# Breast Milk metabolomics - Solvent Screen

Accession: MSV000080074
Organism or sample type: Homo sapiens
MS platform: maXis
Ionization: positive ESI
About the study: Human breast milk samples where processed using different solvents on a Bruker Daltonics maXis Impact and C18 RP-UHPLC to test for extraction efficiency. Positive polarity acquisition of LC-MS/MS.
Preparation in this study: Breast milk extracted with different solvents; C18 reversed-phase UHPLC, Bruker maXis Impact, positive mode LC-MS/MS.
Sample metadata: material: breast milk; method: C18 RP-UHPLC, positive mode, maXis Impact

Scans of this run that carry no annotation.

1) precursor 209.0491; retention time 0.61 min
ions = [
    (97.0278, 25),
    (97.9648, 22),
    (98.9745, 100),
    (104.9585, 29),
    (110.9748, 61),
    (120.0411, 25),
    (140.9631, 33),
    (156.9769, 32),
    (158.9955, 28),
    (174.9837, 47)
]

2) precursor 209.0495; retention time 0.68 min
ions = [
    (97.0284, 26),
    (98.9748, 100),
    (110.9759, 43),
    (124.9920, 20),
    (128.9852, 21),
    (138.9608, 41),
    (144.9811, 21),
    (182.9496, 23),
    (184.9694, 19),
    (201.0074, 20)
]

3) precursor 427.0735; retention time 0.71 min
ions = [
    (152.9855, 16),
    (170.9975, 21),
    (177.0046, 17),
    (201.0068, 19),
    (219.0229, 16),
    (237.0289, 16),
    (261.0272, 83),
    (262.0304, 14),
    (279.0368, 100),
    (280.0369, 20)
]

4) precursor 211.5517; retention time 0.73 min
ions = [
    (97.0283, 41),
    (97.9646, 30),
    (98.9750, 100),
    (110.9751, 66),
    (116.9887, 33),
    (119.0155, 29),
    (124.9900, 30),
    (128.0213, 29),
    (128.9834, 36),
    (170.9938, 44)
]

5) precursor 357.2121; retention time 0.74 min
ions = [
    (84.0782, 33),
    (129.0726, 15),
    (129.1024, 100),
    (191.0388, 14),
    (195.1157, 19),
    (222.1255, 17),
    (240.1322, 34),
    (256.1673, 16),
    (313.2018, 20),
    (337.2074, 19)
]

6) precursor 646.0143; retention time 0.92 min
ions = [
    (160.1743, 11),
    (167.9987, 12),
    (168.0632, 11),
    (411.8986, 11),
    (449.4001, 12),
    (472.7075, 14),
    (474.9402, 12),
    (551.8336, 12),
    (569.4695, 11),
    (644.0081, 100)
]

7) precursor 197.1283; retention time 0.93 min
ions = [
    (118.9232, 13),
    (120.9517, 13),
    (134.9432, 13),
    (138.9560, 35),
    (156.9639, 55),
    (158.9709, 44),
    (170.9592, 16),
    (174.9772, 100),
    (175.9738, 17),
    (197.1283, 13)
]

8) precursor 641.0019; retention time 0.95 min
ions = [
    (286.9370, 39),
    (336.9811, 37),
    (365.1021, 39),
    (392.8283, 36),
    (414.0438, 38),
    (468.4558, 46),
    (556.9026, 39),
    (562.8856, 38),
    (599.4307, 39),
    (602.0190, 100)
]

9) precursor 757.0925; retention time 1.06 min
ions = [
    (136.0723, 26),
    (319.1069, 4),
    (321.0493, 7),
    (477.2176, 4),
    (565.7237, 4),
    (567.4650, 5),
    (632.3174, 5),
    (644.0109, 100),
    (645.0089, 16),
    (646.0109, 4)
]

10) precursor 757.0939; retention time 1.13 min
ions = [
    (118.9753, 3),
    (136.0726, 30),
    (321.0593, 3),
    (462.8280, 4),
    (524.8542, 3),
    (539.2838, 4),
    (552.7961, 3),
    (644.0077, 100),
    (645.0131, 18),
    (646.0113, 5)
]

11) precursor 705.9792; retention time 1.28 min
ions = [
    (221.7519, 9),
    (365.1078, 9),
    (488.9043, 6),
    (494.8471, 6),
    (550.2564, 6),
    (602.0317, 8),
    (644.0087, 100),
    (645.0143, 24),
    (646.0333, 6),
    (705.9747, 11)
]

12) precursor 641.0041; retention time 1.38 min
ions = [
    (312.0058, 37),
    (323.9259, 44),
    (380.3723, 38),
    (393.8219, 44),
    (443.2647, 55),
    (481.1949, 46),
    (493.3274, 39),
    (504.7531, 38),
    (586.5308, 39),
    (602.0208, 100)
]

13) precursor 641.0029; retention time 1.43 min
ions = [
    (160.9956, 43),
    (171.0035, 43),
    (188.0557, 43),
    (417.9564, 43),
    (434.4738, 48),
    (446.7872, 42),
    (446.8622, 57),
    (453.3533, 46),
    (491.7833, 42),
    (602.0163, 100)
]

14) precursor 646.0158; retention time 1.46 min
ions = [
    (364.0017, 10),
    (370.9216, 9),
    (412.7787, 11),
    (435.5184, 11),
    (435.9043, 10),
    (441.9931, 9),
    (456.9409, 9),
    (546.3791, 11),
    (576.7506, 9),
    (644.0079, 100)
]

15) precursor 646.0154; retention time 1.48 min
ions = [
    (109.0316, 10),
    (255.0584, 9),
    (265.0333, 9),
    (387.2534, 9),
    (425.3770, 10),
    (437.8611, 12),
    (517.2762, 11),
    (623.0190, 10),
    (644.0099, 100),
    (646.0067, 12)
]

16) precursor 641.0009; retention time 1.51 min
ions = [
    (279.0585, 29),
    (281.0745, 29),
    (290.2531, 29),
    (380.9035, 33),
    (382.4219, 33),
    (388.9413, 29),
    (446.8559, 42),
    (602.0190, 100),
    (602.0848, 43),
    (622.0294, 32)
]

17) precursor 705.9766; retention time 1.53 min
ions = [
    (305.9782, 8),
    (433.8689, 7),
    (479.0605, 9),
    (494.7591, 8),
    (602.0204, 8),
    (622.0193, 8),
    (644.0109, 100),
    (644.0799, 9),
    (645.0133, 11),
    (705.9794, 31)
]

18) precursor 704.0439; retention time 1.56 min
ions = [
    (84.9608, 12),
    (303.9995, 10),
    (441.8261, 10),
    (473.0103, 11),
    (545.3714, 10),
    (552.8196, 11),
    (590.9730, 10),
    (622.0173, 14),
    (644.0093, 100),
    (645.0054, 32)
]

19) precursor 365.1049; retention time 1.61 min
ions = [
    (153.0353, 9),
    (245.1310, 12),
    (252.9292, 11),
    (284.9337, 9),
    (292.8328, 9),
    (292.9051, 8),
    (305.0883, 15),
    (312.8491, 9),
    (355.2113, 10),
    (365.1054, 100)
]

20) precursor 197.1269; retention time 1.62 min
ions = [
    (89.9418, 8),
    (106.9928, 14),
    (120.9533, 18),
    (138.9572, 34),
    (154.0723, 12),
    (156.9707, 26),
    (158.9654, 11),
    (174.9737, 100),
    (175.9838, 9),
    (176.9806, 15)
]

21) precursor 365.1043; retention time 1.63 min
ions = [
    (121.0988, 9),
    (240.0195, 9),
    (261.9134, 10),
    (295.9467, 9),
    (304.2179, 8),
    (305.0853, 9),
    (305.8638, 9),
    (319.1909, 9),
    (347.1006, 9),
    (365.1064, 100)
]

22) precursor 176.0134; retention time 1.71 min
ions = [
    (90.9817, 28),
    (92.9012, 25),
    (106.9926, 72),
    (116.9730, 52),
    (122.9510, 24),
    (125.0009, 37),
    (138.9532, 100),
    (145.0565, 30),
    (156.9662, 48),
    (158.9681, 67)
]

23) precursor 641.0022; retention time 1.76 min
ions = [
    (291.9559, 35),
    (341.9365, 29),
    (367.9416, 35),
    (403.0351, 29),
    (455.3957, 29),
    (455.9898, 31),
    (501.9991, 31),
    (523.7393, 33),
    (564.8683, 29),
    (602.0212, 100)
]

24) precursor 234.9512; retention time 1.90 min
ions = [
    (97.0388, 14),
    (165.9004, 17),
    (170.9671, 12),
    (176.1180, 14),
    (186.9369, 25),
    (198.9294, 23),
    (209.9427, 13),
    (216.9392, 26),
    (231.9429, 13),
    (234.9516, 100)
]

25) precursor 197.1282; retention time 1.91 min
ions = [
    (106.9899, 17),
    (120.9508, 20),
    (138.9559, 21),
    (139.9504, 15),
    (156.9652, 51),
    (158.9681, 23),
    (174.9747, 100),
    (175.9760, 17),
    (176.9853, 17),
    (192.9804, 20)
]

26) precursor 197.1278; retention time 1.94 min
ions = [
    (120.9522, 28),
    (134.9445, 19),
    (138.9597, 59),
    (139.9630, 16),
    (140.9578, 15),
    (156.9650, 75),
    (158.9702, 24),
    (174.9760, 100),
    (176.9781, 42),
    (192.9793, 27)
]

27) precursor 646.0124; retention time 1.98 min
ions = [
    (333.2114, 9),
    (435.9751, 8),
    (451.1425, 9),
    (456.9072, 9),
    (481.8450, 9),
    (496.9103, 9),
    (530.7686, 8),
    (622.0264, 11),
    (642.9238, 12),
    (644.0063, 100)
]

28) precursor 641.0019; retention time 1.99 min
ions = [
    (140.0300, 72),
    (215.9998, 65),
    (276.9706, 72),
    (426.4235, 69),
    (449.8430, 78),
    (481.7708, 81),
    (500.7863, 68),
    (531.8637, 70),
    (575.7727, 75),
    (602.0219, 100)
]

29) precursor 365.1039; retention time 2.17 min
ions = [
    (185.9707, 10),
    (188.9127, 10),
    (201.0439, 10),
    (202.9510, 12),
    (223.9599, 10),
    (294.9184, 11),
    (302.9123, 10),
    (303.1268, 10),
    (353.3667, 9),
    (365.1045, 100)
]

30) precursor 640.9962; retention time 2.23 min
ions = [
    (110.0720, 55),
    (151.0204, 55),
    (224.9724, 55),
    (409.7915, 55),
    (432.8386, 53),
    (454.8147, 58),
    (550.7697, 50),
    (552.0907, 51),
    (582.0183, 56),
    (602.0251, 100)
]

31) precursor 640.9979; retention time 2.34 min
ions = [
    (207.9513, 39),
    (266.9397, 38),
    (310.0950, 36),
    (337.0175, 36),
    (405.6651, 36),
    (422.3323, 43),
    (446.8489, 37),
    (502.5803, 38),
    (515.7720, 40),
    (602.0295, 100)
]

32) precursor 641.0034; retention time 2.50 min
ions = [
    (126.0194, 51),
    (204.9865, 49),
    (262.9438, 49),
    (279.0421, 66),
    (356.9405, 49),
    (388.4633, 53),
    (466.5562, 49),
    (477.8387, 58),
    (518.0047, 51),
    (602.0160, 100)
]

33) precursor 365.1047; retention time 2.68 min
ions = [
    (147.0096, 9),
    (168.0092, 10),
    (191.0388, 9),
    (195.9691, 10),
    (239.9364, 9),
    (299.8857, 10),
    (305.0772, 11),
    (320.1590, 9),
    (359.2433, 11),
    (365.1038, 100)
]

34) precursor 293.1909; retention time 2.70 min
ions = [
    (85.0813, 16),
    (95.0835, 22),
    (99.0445, 54),
    (102.0914, 73),
    (123.1166, 44),
    (124.1180, 18),
    (128.1033, 19),
    (145.0500, 81),
    (202.1069, 100),
    (203.1187, 17)
]

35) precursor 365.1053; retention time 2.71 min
ions = [
    (161.9985, 9),
    (173.0607, 9),
    (244.9430, 9),
    (250.9384, 9),
    (274.9167, 9),
    (279.8596, 9),
    (309.8490, 9),
    (341.2303, 16),
    (347.0933, 9),
    (365.1068, 100)
]

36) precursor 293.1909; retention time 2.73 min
ions = [
    (99.0447, 22),
    (102.0908, 88),
    (123.1164, 39),
    (124.1173, 10),
    (128.1067, 13),
    (145.0490, 44),
    (193.1410, 16),
    (202.1065, 100),
    (203.1081, 13),
    (228.1252, 11)
]

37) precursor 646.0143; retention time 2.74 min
ions = [
    (102.0946, 17),
    (165.0157, 14),
    (173.0738, 14),
    (260.1166, 29),
    (430.7816, 20),
    (434.0886, 15),
    (452.0887, 14),
    (640.0792, 14),
    (643.3729, 21),
    (644.0061, 100)
]

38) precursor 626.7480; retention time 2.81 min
ions = [
    (130.0854, 21),
    (147.1118, 19),
    (173.1287, 15),
    (268.0934, 15),
    (310.1777, 44),
    (541.2653, 15),
    (569.2649, 15),
    (623.0358, 28),
    (624.0333, 100),
    (625.0348, 18)
]

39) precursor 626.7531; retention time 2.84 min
ions = [
    (136.0721, 16),
    (147.1139, 16),
    (286.1044, 18),
    (310.1777, 17),
    (384.0761, 18),
    (541.0066, 23),
    (542.0106, 20),
    (560.0172, 14),
    (623.0324, 35),
    (624.0320, 100)
]

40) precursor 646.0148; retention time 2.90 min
ions = [
    (84.0795, 12),
    (110.0721, 13),
    (325.2225, 12),
    (356.9069, 11),
    (362.9257, 11),
    (387.1952, 13),
    (462.4692, 11),
    (517.7924, 14),
    (530.7642, 11),
    (644.0073, 100)
]

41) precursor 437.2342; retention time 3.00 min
ions = [
    (84.0831, 9),
    (87.0787, 8),
    (103.0973, 8),
    (202.1082, 14),
    (323.2253, 8),
    (355.3201, 8),
    (368.8964, 11),
    (378.8761, 9),
    (407.4331, 9),
    (437.2350, 100)
]

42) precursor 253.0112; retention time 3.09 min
ions = [
    (97.9890, 17),
    (155.0809, 10),
    (187.9114, 14),
    (198.9314, 27),
    (199.9276, 12),
    (200.9285, 12),
    (216.9415, 19),
    (230.9247, 14),
    (234.9490, 100),
    (236.9469, 24)
]

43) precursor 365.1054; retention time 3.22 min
ions = [
    (110.9791, 8),
    (126.0262, 8),
    (186.0142, 10),
    (192.8677, 14),
    (237.9332, 8),
    (282.8574, 9),
    (285.8541, 8),
    (323.8797, 10),
    (346.1474, 11),
    (365.1042, 100)
]

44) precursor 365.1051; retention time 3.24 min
ions = [
    (151.1233, 12),
    (244.8884, 10),
    (269.9232, 11),
    (273.9387, 14),
    (286.8800, 11),
    (307.3731, 11),
    (336.9703, 11),
    (346.1473, 11),
    (347.0938, 14),
    (365.1069, 100)
]

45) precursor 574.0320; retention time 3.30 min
ions = [
    (110.0714, 26),
    (129.1006, 25),
    (153.0991, 31),
    (156.0763, 100),
    (159.0769, 27),
    (197.1654, 18),
    (201.1060, 19),
    (258.1458, 22),
    (298.1742, 38),
    (371.2283, 22)
]

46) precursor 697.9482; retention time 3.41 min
ions = [
    (86.0986, 77),
    (102.0534, 62),
    (129.1041, 63),
    (203.1015, 55),
    (231.0982, 100),
    (258.1477, 50),
    (276.1544, 49),
    (286.1095, 48),
    (500.2812, 75),
    (629.3260, 56)
]

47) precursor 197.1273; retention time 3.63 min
ions = [
    (107.0091, 13),
    (118.9212, 18),
    (120.9516, 24),
    (127.0257, 13),
    (138.9516, 53),
    (156.9625, 75),
    (157.9657, 14),
    (174.9713, 100),
    (176.9759, 21),
    (192.9796, 16)
]

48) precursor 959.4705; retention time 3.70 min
ions = [
    (86.0965, 7),
    (143.1160, 6),
    (183.1490, 32),
    (189.1242, 10),
    (197.1257, 5),
    (211.1454, 38),
    (212.1591, 6),
    (286.1750, 100),
    (287.1797, 19),
    (858.3945, 6)
]

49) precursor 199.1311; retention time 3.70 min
ions = [
    (84.9599, 13),
    (138.9532, 17),
    (139.9485, 12),
    (140.9571, 20),
    (154.0749, 15),
    (156.9620, 34),
    (158.9678, 21),
    (174.9742, 100),
    (175.9757, 14),
    (176.9762, 15)
]

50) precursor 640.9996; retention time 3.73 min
ions = [
    (102.0584, 65),
    (138.0938, 53),
    (322.0684, 51),
    (428.8489, 55),
    (434.0846, 51),
    (446.8723, 51),
    (496.3188, 72),
    (533.2538, 52),
    (602.0191, 100),
    (603.0186, 59)
]

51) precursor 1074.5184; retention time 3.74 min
ions = [
    (86.0959, 4),
    (183.1488, 16),
    (184.1501, 4),
    (189.1229, 9),
    (197.1279, 6),
    (211.1451, 20),
    (244.0957, 4),
    (286.1770, 100),
    (287.1791, 18),
    (385.2411, 4)
]

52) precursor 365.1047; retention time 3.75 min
ions = [
    (125.0706, 10),
    (136.9980, 9),
    (165.9721, 15),
    (170.0327, 9),
    (175.0670, 9),
    (191.0581, 10),
    (279.8496, 10),
    (305.0792, 16),
    (327.1288, 9),
    (365.1055, 100)
]

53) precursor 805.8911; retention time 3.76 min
ions = [
    (183.1494, 51),
    (189.1218, 27),
    (211.1432, 40),
    (244.0910, 32),
    (286.1767, 100),
    (287.1769, 20),
    (344.2931, 12),
    (365.1037, 13),
    (426.4646, 14),
    (618.3101, 14)
]

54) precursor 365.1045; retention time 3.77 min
ions = [
    (148.0091, 11),
    (181.9991, 11),
    (191.0359, 11),
    (195.9803, 11),
    (199.0169, 11),
    (203.0501, 23),
    (339.8592, 11),
    (342.8966, 11),
    (347.0947, 12),
    (365.1035, 100)
]

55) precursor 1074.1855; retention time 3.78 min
ions = [
    (86.0946, 13),
    (183.1481, 29),
    (211.1444, 27),
    (286.1761, 100),
    (287.1760, 28),
    (365.1056, 11),
    (385.2448, 10),
    (423.2645, 8),
    (813.0251, 9),
    (1072.0963, 9)
]

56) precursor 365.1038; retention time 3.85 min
ions = [
    (84.9622, 12),
    (95.1002, 14),
    (120.9967, 24),
    (122.0288, 17),
    (201.9891, 11),
    (212.9228, 15),
    (246.1158, 34),
    (247.1198, 13),
    (349.3723, 11),
    (365.1052, 100)
]

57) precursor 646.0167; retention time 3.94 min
ions = [
    (257.1579, 11),
    (321.8971, 11),
    (339.0462, 11),
    (389.8753, 11),
    (455.7862, 12),
    (522.1757, 11),
    (537.2780, 11),
    (584.7895, 13),
    (618.1766, 11),
    (644.0141, 100)
]

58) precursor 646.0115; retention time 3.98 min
ions = [
    (211.1513, 11),
    (390.8769, 10),
    (424.6645, 10),
    (427.8246, 10),
    (460.8121, 11),
    (472.3278, 10),
    (478.8782, 10),
    (533.7498, 13),
    (644.0096, 100),
    (644.0836, 15)
]

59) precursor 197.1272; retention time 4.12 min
ions = [
    (110.0720, 12),
    (124.1113, 13),
    (138.9521, 42),
    (156.9635, 39),
    (174.9720, 100),
    (175.9752, 30),
    (176.9835, 21),
    (192.9614, 13),
    (192.9820, 17),
    (195.0034, 12)
]

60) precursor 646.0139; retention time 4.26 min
ions = [
    (129.0997, 30),
    (220.2538, 17),
    (379.8647, 19),
    (401.9106, 19),
    (411.9153, 16),
    (412.8557, 17),
    (438.0072, 19),
    (485.3071, 18),
    (500.5105, 22),
    (644.0093, 100)
]
